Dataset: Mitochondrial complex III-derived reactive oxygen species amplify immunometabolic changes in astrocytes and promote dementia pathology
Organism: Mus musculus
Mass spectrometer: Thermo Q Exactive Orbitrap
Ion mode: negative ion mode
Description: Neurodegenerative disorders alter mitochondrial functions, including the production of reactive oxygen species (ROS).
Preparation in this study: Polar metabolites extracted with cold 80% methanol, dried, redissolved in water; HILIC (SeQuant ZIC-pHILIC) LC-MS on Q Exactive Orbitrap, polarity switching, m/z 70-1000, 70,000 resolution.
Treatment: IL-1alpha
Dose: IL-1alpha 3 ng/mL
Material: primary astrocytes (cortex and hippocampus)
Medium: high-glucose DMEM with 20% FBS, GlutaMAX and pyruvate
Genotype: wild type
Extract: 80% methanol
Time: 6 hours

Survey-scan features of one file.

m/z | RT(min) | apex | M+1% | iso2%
635.253 | 10.04 | 1.3e5 | - | -
244.056 | 10.04 | 1.2e5 | - | -
417.187 | 10.04 | 9.2e4 | - | -
91.028 | 10.04 | 8.7e4 | - | -
107.035 | 10.04 | 7.1e4 | - | -
122.033 | 10.04 | 6.4e4 | - | -
426.159 | 10.04 | 6.4e4 | - | -
188.093 | 10.04 | 3.4e4 | - | -
295.102 | 10.06 | 3.2e5 | - | -
144.038 | 10.06 | 3.0e5 | - | -
112.052 | 10.06 | 1.8e5 | - | -
228.064 | 10.06 | 1.7e5 | - | -
97.029 | 10.06 | 1.3e5 | - | -
241.081 | 10.06 | 8.9e4 | - | -
457.156 | 10.06 | 8.3e4 | - | -
127.004 | 10.06 | 8.2e4 | - | -
262.060 | 10.06 | 7.9e4 | - | -
281.124 | 10.06 | 5.9e4 | - | -
154.999 | 10.06 | 3.6e4 | - | -
360.087 | 10.08 | 2.3e5 | - | -
200.041 | 10.08 | 2.3e5 | - | -
269.107 | 10.08 | 1.6e5 | - | -
154.054 | 10.08 | 1.6e5 | - | -
430.156 | 10.08 | 1.6e5 | - | -
170.043 | 10.08 | 1.5e5 | - | -
139.003 | 10.08 | 1.5e5 | - | -
202.083 | 10.08 | 1.4e5 | - | -
336.130 | 10.08 | 1.4e5 | - | -
123.902 | 10.08 | 1.4e5 | - | -
74.530 | 10.08 | 1.3e5 | - | -
258.982 | 10.08 | 1.2e5 | - | -
154.051 | 10.08 | 1.1e5 | - | -
156.069 | 10.08 | 9.6e4 | - | -
154.112 | 10.08 | 8.9e4 | - | -
126.028 | 10.08 | 8.7e4 | - | -
215.019 | 10.08 | 8.6e4 | - | -
171.102 | 10.08 | 7.7e4 | - | -
173.082 | 10.08 | 7.2e4 | - | -
178.072 | 10.08 | 5.5e4 | - | -
166.018 | 10.08 | 5.0e4 | - | -
342.140 | 10.08 | 3.3e4 | - | -
165.030 | 10.08 | 2.4e4 | - | -
466.167 | 10.10 | 1.1e5 | - | -
138.031 | 10.10 | 1.1e5 | - | -
414.147 | 10.10 | 8.6e4 | - | -
135.971 | 10.10 | 8.4e4 | - | -
256.236 | 10.10 | 5.5e4 | - | -
196.061 | 10.12 | 4.7e4 | - | -
232.049 | 10.12 | 4.6e4 | - | -
460.140 | 10.12 | 4.2e4 | - | -
88.062 | 10.12 | 3.7e4 | - | -
341.093 | 10.12 | 2.6e4 | - | -
137.036 | 10.14 | 2.9e5 | - | -
118.056 | 10.14 | 2.8e5 | - | -
191.067 | 10.14 | 2.7e5 | - | -
95.976 | 10.14 | 2.6e5 | - | -
162.077 | 10.14 | 2.1e5 | - | -
139.984 | 10.14 | 2.0e5 | - | -
83.014 | 10.14 | 1.9e5 | - | -
355.111 | 10.14 | 1.7e5 | - | -
401.102 | 10.14 | 1.6e5 | - | -
88.043 | 10.14 | 1.5e5 | - | -
309.131 | 10.14 | 1.3e5 | - | -
558.214 | 10.14 | 1.3e5 | - | -
99.045 | 10.14 | 1.2e5 | - | -
136.051 | 10.14 | 1.1e5 | - | -
321.096 | 10.14 | 1.1e5 | - | -
88.037 | 10.14 | 1.0e5 | - | -
555.202 | 10.14 | 9.9e4 | - | -
87.045 | 10.14 | 9.9e4 | - | -
282.057 | 10.14 | 9.1e4 | - | -
289.089 | 10.14 | 8.5e4 | - | -
486.163 | 10.14 | 8.4e4 | - | -
118.041 | 10.14 | 8.3e4 | - | -
176.009 | 10.14 | 8.2e4 | - | -
437.113 | 10.14 | 8.1e4 | - | -
216.027 | 10.14 | 6.9e4 | - | -
103.004 | 10.14 | 6.1e4 | - | -
88.044 | 10.14 | 5.9e4 | - | -
329.040 | 10.14 | 5.6e4 | - | -
297.980 | 10.14 | 5.2e4 | - | -
88.012 | 10.14 | 5.0e4 | - | -
226.039 | 10.14 | 4.8e4 | - | -
476.128 | 10.14 | 2.4e4 | - | -
230.052 | 10.16 | 3.0e5 | - | -
460.154 | 10.16 | 2.4e5 | - | -
342.065 | 10.16 | 1.6e5 | - | -
380.104 | 10.16 | 9.2e4 | - | -
269.088 | 10.16 | 8.9e4 | - | -
321.079 | 10.16 | 8.9e4 | - | -
81.034 | 10.16 | 8.4e4 | - | -
221.024 | 10.16 | 8.2e4 | - | -
157.014 | 10.16 | 7.6e4 | - | -
365.051 | 10.16 | 7.2e4 | - | -
252.039 | 10.16 | 6.7e4 | - | -
295.089 | 10.16 | 5.7e4 | - | -
259.078 | 10.16 | 5.3e4 | - | -
201.038 | 10.16 | 3.8e4 | - | -
298.018 | 10.18 | 6.5e4 | - | -
296.074 | 10.18 | 4.7e4 | - | -
270.003 | 10.20 | 1.0e5 | - | -
350.094 | 10.20 | 8.2e4 | - | -
261.058 | 10.20 | 5.3e4 | - | -
132.066 | 10.20 | 4.7e4 | - | -
170.997 | 10.22 | 3.1e5 | - | -
144.030 | 10.22 | 2.2e5 | - | -
123.009 | 10.22 | 1.9e5 | - | -
187.108 | 10.22 | 1.8e5 | - | -
237.124 | 10.22 | 1.6e5 | - | -
211.001 | 10.22 | 1.5e5 | - | -
403.555 | 10.22 | 1.3e5 | - | -
207.051 | 10.22 | 1.3e5 | - | -
236.052 | 10.22 | 1.2e5 | - | -
205.052 | 10.22 | 1.2e5 | - | -
311.098 | 10.22 | 1.1e5 | - | -
184.061 | 10.22 | 1.1e5 | - | -
94.980 | 10.22 | 1.0e5 | - | -
549.173 | 10.22 | 1.0e5 | - | -
166.044 | 10.22 | 1.0e5 | - | -
555.153 | 10.22 | 1.0e5 | - | -
247.047 | 10.22 | 8.3e4 | - | -
374.112 | 10.22 | 7.5e4 | - | -
271.998 | 10.22 | 6.9e4 | - | -
274.021 | 10.22 | 6.3e4 | - | -
149.994 | 10.22 | 6.0e4 | - | -
114.936 | 10.22 | 5.4e4 | - | -
462.095 | 10.22 | 5.0e4 | - | -
100.040 | 10.22 | 4.8e4 | - | -
371.119 | 10.22 | 4.7e4 | - | -
342.074 | 10.22 | 4.6e4 | - | -
143.046 | 10.22 | 2.9e4 | - | -
300.039 | 10.24 | 3.3e5 | - | -
161.056 | 10.24 | 3.0e5 | - | -
285.064 | 10.24 | 3.0e5 | - | -
278.981 | 10.24 | 2.9e5 | - | -
309.061 | 10.24 | 2.4e5 | - | -
420.118 | 10.24 | 2.0e5 | - | -
159.066 | 10.24 | 1.9e5 | - | -
147.030 | 10.24 | 1.6e5 | - | -
203.056 | 10.24 | 1.5e5 | - | -
182.032 | 10.24 | 1.4e5 | - | -
249.052 | 10.24 | 1.4e5 | - | -
168.018 | 10.24 | 1.2e5 | - | -
391.064 | 10.24 | 1.1e5 | - | -
191.056 | 10.24 | 1.1e5 | - | -
276.039 | 10.24 | 1.1e5 | - | -
260.980 | 10.24 | 1.0e5 | - | -
445.082 | 10.24 | 1.0e5 | - | -
223.020 | 10.24 | 9.7e4 | - | -
374.093 | 10.24 | 8.4e4 | - | -
347.084 | 10.24 | 8.3e4 | - | -
261.064 | 10.24 | 7.9e4 | - | -
140.994 | 10.24 | 7.8e4 | - | -
157.050 | 10.24 | 7.4e4 | - | -
238.093 | 10.24 | 6.6e4 | - | -
166.051 | 10.24 | 6.3e4 | - | -
239.140 | 10.24 | 6.2e4 | - | -
89.027 | 10.24 | 5.9e4 | - | -
156.998 | 10.24 | 5.9e4 | - | -
232.064 | 10.24 | 5.6e4 | - | -
312.055 | 10.24 | 5.6e4 | - | -
101.061 | 10.24 | 5.6e4 | - | -
365.114 | 10.24 | 5.5e4 | - | -
153.018 | 10.24 | 5.4e4 | - | -
172.061 | 10.24 | 4.9e4 | - | -
182.045 | 10.24 | 4.7e4 | - | -
176.035 | 10.24 | 4.2e4 | - | -
304.070 | 10.26 | 2.9e5 | - | -
140.035 | 10.26 | 1.6e5 | - | -
250.024 | 10.26 | 1.5e5 | - | -
325.125 | 10.26 | 1.3e5 | - | -
194.906 | 10.26 | 1.3e5 | - | -
159.030 | 10.26 | 1.3e5 | - | -
227.971 | 10.26 | 1.3e5 | - | -
281.977 | 10.26 | 1.1e5 | - | -
156.001 | 10.26 | 8.8e4 | - | -
117.929 | 10.26 | 8.8e4 | - | -
136.991 | 10.26 | 7.0e4 | - | -
166.013 | 10.26 | 5.7e4 | - | -
179.013 | 10.26 | 5.6e4 | - | -
123.028 | 10.26 | 5.1e4 | - | -
499.147 | 10.26 | 4.2e4 | - | -
165.030 | 10.26 | 4.1e4 | - | -
134.036 | 10.26 | 3.8e4 | - | -
193.071 | 10.26 | 3.6e4 | - | -
165.971 | 10.30 | 2.7e5 | - | -
116.972 | 10.30 | 1.4e5 | - | -
212.021 | 10.30 | 1.1e5 | - | -
436.111 | 10.30 | 8.5e4 | - | -
242.985 | 10.30 | 4.7e4 | - | -
152.046 | 10.30 | 3.6e4 | - | -
162.031 | 10.30 | 2.4e4 | - | -
292.036 | 10.32 | 3.1e5 | - | -
165.019 | 10.32 | 3.0e5 | - | -
291.027 | 10.32 | 2.2e5 | - | -
135.895 | 10.32 | 2.1e5 | - | -
293.010 | 10.32 | 1.5e5 | - | -
290.973 | 10.32 | 8.1e4 | - | -
132.900 | 10.32 | 7.5e4 | - | -
479.116 | 10.32 | 7.2e4 | - | -
192.051 | 10.32 | 5.9e4 | - | -
131.071 | 10.32 | 3.8e4 | - | -
197.045 | 10.32 | 3.3e4 | - | -
140.010 | 10.32 | 2.8e4 | - | -
217.018 | 10.34 | 3.6e5 | - | -
361.006 | 10.34 | 3.6e5 | - | -
205.929 | 10.34 | 2.5e5 | - | -
217.020 | 10.34 | 2.4e5 | - | -
414.128 | 10.34 | 2.1e5 | - | -
214.049 | 10.34 | 2.1e5 | - | -
241.029 | 10.34 | 1.8e5 | - | -
211.931 | 10.34 | 1.7e5 | - | -
180.033 | 10.34 | 1.6e5 | - | -
306.076 | 10.34 | 1.5e5 | - | -
190.039 | 10.34 | 1.5e5 | - | -
79.957 | 10.34 | 1.4e5 | - | -
217.015 | 10.34 | 1.3e5 | - | -
217.047 | 10.34 | 1.3e5 | - | -
191.020 | 10.34 | 1.3e5 | - | -
292.072 | 10.34 | 1.2e5 | - | -
154.027 | 10.34 | 1.1e5 | - | -
316.080 | 10.34 | 9.4e4 | - | -
360.011 | 10.34 | 9.1e4 | - | -
227.103 | 10.34 | 8.9e4 | - | -
78.959 | 10.34 | 8.1e4 | - | -
177.981 | 10.34 | 7.9e4 | - | -
272.999 | 10.34 | 7.7e4 | - | -
251.096 | 10.34 | 7.6e4 | - | -
246.057 | 10.34 | 7.0e4 | - | -
108.902 | 10.34 | 6.6e4 | - | -
239.925 | 10.34 | 6.4e4 | - | -
128.018 | 10.34 | 4.7e4 | - | -
155.010 | 10.36 | 3.5e4 | - | -
216.013 | 10.36 | 2.9e4 | - | -
358.979 | 10.38 | 3.8e4 | - | -
144.970 | 10.42 | 3.5e5 | - | -
130.894 | 10.42 | 1.3e5 | - | -
128.897 | 10.42 | 1.3e5 | - | -
125.001 | 10.42 | 1.1e5 | - | -
837.003 | 10.42 | 7.1e4 | - | -
213.017 | 10.42 | 7.0e4 | - | -
110.917 | 10.42 | 5.1e4 | - | -
693.333 | 10.42 | 5.1e4 | - | -
215.015 | 10.42 | 4.8e4 | - | -
214.952 | 10.42 | 4.5e4 | - | -
133.052 | 10.42 | 4.2e4 | - | -
366.976 | 10.44 | 9.7e4 | - | -
266.982 | 10.44 | 8.6e4 | - | -
144.992 | 10.44 | 7.2e4 | - | -
132.868 | 10.46 | 3.3e5 | - | -
123.949 | 10.46 | 2.4e5 | - | -
152.996 | 10.46 | 2.3e5 | - | -
301.982 | 10.46 | 1.5e5 | - | -
462.988 | 10.46 | 1.4e5 | - | -
288.067 | 10.46 | 1.1e5 | - | -
127.943 | 10.46 | 8.2e4 | - | -
110.985 | 10.46 | 8.1e4 | - | -
694.664 | 10.46 | 8.0e4 | - | -
328.962 | 10.46 | 7.3e4 | - | -
219.927 | 10.48 | 2.6e5 | - | -
286.070 | 10.48 | 2.5e5 | - | -
364.118 | 10.48 | 2.3e5 | - | -
354.985 | 10.48 | 2.1e5 | - | -
303.979 | 10.48 | 2.0e5 | - | -
112.015 | 10.48 | 1.8e5 | - | -
499.051 | 10.48 | 1.7e5 | - | -
250.976 | 10.48 | 1.6e5 | - | -
159.984 | 10.48 | 1.5e5 | - | -
695.997 | 10.48 | 1.3e5 | - | -
220.938 | 10.48 | 1.3e5 | - | -
409.985 | 10.48 | 1.1e5 | - | -
299.985 | 10.48 | 1.1e5 | - | -
188.104 | 10.48 | 9.9e4 | - | -
426.988 | 10.48 | 8.5e4 | - | -
382.485 | 10.48 | 7.8e4 | - | -
515.991 | 10.48 | 4.7e4 | - | -
383.484 | 10.48 | 4.7e4 | - | -
106.979 | 10.48 | 3.6e4 | - | -
490.488 | 10.48 | 3.2e4 | - | -
134.865 | 10.49 | 2.9e5 | - | -
78.959 | 10.49 | 1.6e5 | - | -
270.076 | 10.49 | 1.6e5 | - | -
521.032 | 10.49 | 1.2e5 | - | -
268.901 | 10.49 | 1.1e5 | - | -
697.326 | 10.49 | 1.0e5 | - | -
182.035 | 10.49 | 9.8e4 | - | -
413.134 | 10.49 | 8.7e4 | - | -
837.337 | 10.49 | 5.2e4 | - | -
217.082 | 10.51 | 3.7e5 | - | -
290.088 | 10.51 | 3.2e5 | - | -
98.025 | 10.51 | 2.8e5 | - | -
326.064 | 10.51 | 2.6e5 | - | -
125.946 | 10.51 | 2.2e5 | - | -
125.001 | 10.51 | 1.8e5 | - | -
328.484 | 10.51 | 1.8e5 | - | -
106.923 | 10.51 | 1.7e5 | - | -
328.022 | 10.51 | 1.7e5 | - | -
346.072 | 10.51 | 1.6e5 | - | -
84.045 | 10.51 | 1.4e5 | - | -
328.061 | 10.51 | 1.3e5 | - | -
250.945 | 10.51 | 1.2e5 | - | -
173.082 | 10.51 | 1.1e5 | - | -
203.008 | 10.51 | 1.1e5 | - | -
158.082 | 10.51 | 1.1e5 | - | -
135.884 | 10.51 | 9.7e4 | - | -
221.924 | 10.51 | 9.5e4 | - | -
246.982 | 10.51 | 9.2e4 | - | -
289.116 | 10.51 | 6.0e4 | - | -
463.986 | 10.51 | 5.2e4 | - | -
658.664 | 10.51 | 4.7e4 | - | -
305.976 | 10.51 | 4.4e4 | - | -
80.975 | 10.53 | 2.9e5 | - | -
199.001 | 10.53 | 2.9e5 | - | -
355.983 | 10.53 | 1.9e5 | - | -
356.982 | 10.53 | 1.7e5 | - | -
236.927 | 10.53 | 1.6e5 | - | -
330.481 | 10.53 | 1.6e5 | - | -
412.072 | 10.53 | 1.5e5 | - | -
248.979 | 10.53 | 1.5e5 | - | -
108.920 | 10.53 | 1.5e5 | - | -
543.001 | 10.53 | 1.5e5 | - | -
286.977 | 10.53 | 1.4e5 | - | -
382.075 | 10.53 | 1.3e5 | - | -
418.000 | 10.53 | 1.3e5 | - | -
97.041 | 10.53 | 1.1e5 | - | -
838.003 | 10.53 | 1.1e5 | - | -
327.485 | 10.53 | 1.1e5 | - | -
142.038 | 10.53 | 1.0e5 | - | -
185.981 | 10.53 | 7.3e4 | - | -
411.982 | 10.53 | 6.2e4 | - | -
553.323 | 10.53 | 4.4e4 | - | -
95.994 | 10.53 | 2.4e4 | - | -
242.978 | 10.55 | 3.7e5 | - | -
417.060 | 10.55 | 1.8e5 | - | -
125.013 | 10.55 | 1.4e5 | - | -
166.975 | 10.55 | 1.3e5 | - | -
82.972 | 10.55 | 1.3e5 | - | -
128.048 | 10.55 | 1.2e5 | - | -
398.002 | 10.55 | 1.0e5 | - | -
260.979 | 10.55 | 1.0e5 | - | -
258.982 | 10.55 | 8.5e4 | - | -
321.130 | 10.55 | 3.7e4 | - | -
183.963 | 10.57 | 3.2e5 | - | -
203.020 | 10.57 | 2.0e5 | - | -
170.045 | 10.57 | 1.9e5 | - | -
164.012 | 10.57 | 1.6e5 | - | -
218.940 | 10.57 | 1.5e5 | - | -
205.931 | 10.57 | 1.2e5 | - | -
349.076 | 10.57 | 1.1e5 | - | -
155.934 | 10.57 | 8.7e4 | - | -
239.924 | 10.57 | 8.2e4 | - | -
91.967 | 10.57 | 7.9e4 | - | -
380.999 | 10.57 | 6.9e4 | - | -
232.979 | 10.57 | 5.4e4 | - | -
102.020 | 10.59 | 3.2e5 | - | -
225.915 | 10.59 | 2.4e5 | - | -
168.043 | 10.59 | 2.3e5 | - | -
199.805 | 10.59 | 2.1e5 | - | -
257.924 | 10.59 | 1.7e5 | - | -
231.098 | 10.59 | 1.6e5 | - | -
200.951 | 10.59 | 1.3e5 | - | -
321.166 | 10.59 | 1.2e5 | - | -
292.058 | 10.59 | 1.1e5 | - | -
205.017 | 10.59 | 9.9e4 | - | -
235.931 | 10.59 | 9.6e4 | - | -
199.970 | 10.59 | 8.8e4 | - | -
277.931 | 10.59 | 8.4e4 | - | -
166.009 | 10.59 | 7.7e4 | - | -
136.880 | 10.59 | 7.6e4 | - | -
839.999 | 10.59 | 6.3e4 | - | -
227.913 | 10.61 | 2.8e5 | - | -
138.875 | 10.61 | 2.6e5 | - | -
346.890 | 10.61 | 2.4e5 | - | -
253.941 | 10.61 | 2.2e5 | - | -
136.877 | 10.61 | 2.1e5 | - | -
157.908 | 10.61 | 1.9e5 | - | -
286.880 | 10.61 | 1.9e5 | - | -
329.482 | 10.61 | 1.8e5 | - | -
156.931 | 10.61 | 1.7e5 | - | -
288.877 | 10.61 | 1.4e5 | - | -
357.981 | 10.61 | 1.4e5 | - | -
275.935 | 10.61 | 1.3e5 | - | -
434.892 | 10.61 | 1.2e5 | - | -
356.915 | 10.61 | 1.2e5 | - | -
173.968 | 10.61 | 1.0e5 | - | -
258.975 | 10.61 | 9.7e4 | - | -
233.934 | 10.61 | 9.6e4 | - | -
348.888 | 10.61 | 9.2e4 | - | -
331.479 | 10.61 | 7.7e4 | - | -
260.917 | 10.61 | 7.3e4 | - | -
182.825 | 10.61 | 6.9e4 | - | -
140.994 | 10.61 | 6.6e4 | - | -
259.920 | 10.63 | 1.0e5 | - | -
380.905 | 10.63 | 1.0e5 | - | -
183.006 | 10.63 | 9.9e4 | - | -
433.895 | 10.63 | 6.9e4 | - | -
118.023 | 10.63 | 6.0e4 | - | -
197.940 | 10.63 | 4.6e4 | - | -
142.014 | 10.63 | 3.8e4 | - | -
266.983 | 10.65 | 8.8e4 | - | -
